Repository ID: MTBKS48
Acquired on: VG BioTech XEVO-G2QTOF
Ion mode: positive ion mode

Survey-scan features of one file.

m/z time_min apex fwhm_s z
216.947 0.74 4.7e2 1 -
158.962 0.74 3.9e2 1 -
157.014 0.74 3.3e2 1 -
151.947 0.75 3.5e2 2 -
133.999 0.75 3.3e2 1 -
153.031 0.75 4.9e2 1 -
198.938 0.75 4.5e2 1 -
182.965 0.76 5.3e2 1 -
147.116 0.76 3.4e2 1 -
128.950 0.76 3.2e2 1 -
193.051 0.76 6.4e2 1 -
323.164 0.76 3.7e2 1 -
369.167 0.76 3.3e2 1 -
130.086 0.76 5.7e2 3 -
322.869 0.77 8.5e2 0 -
237.025 0.77 5.9e2 2 -
239.025 0.77 4.2e2 3 -
132.132 0.77 3.9e2 1 -
236.906 0.77 8.3e2 2 -
404.826 0.77 6.7e2 1 -
572.748 0.77 5.4e2 1 -
740.683 0.77 3.3e2 1 -
572.760 0.78 3.3e2 1 -
526.761 0.78 4.8e2 1 -
404.831 0.78 4.5e2 1 -
390.941 0.78 3.8e2 1 -
1130.450 0.79 7.5e2 1 -
543.735 0.79 6.1e2 1 -
712.660 0.79 8.9e2 1 -
223.023 0.79 6.7e2 1 -
528.754 0.79 3.8e2 1 -
1174.438 0.79 3.8e2 2 -
798.606 0.79 3.7e2 0 -
1048.517 0.79 3.3e2 1 1
1050.508 0.79 3.7e2 1 -
1214.437 0.79 4.6e2 1 -
1384.317 0.79 3.2e2 1 -
966.548 0.79 3.9e2 1 -
1134.456 0.80 4.4e2 2 -
358.833 0.80 4.0e2 2 -
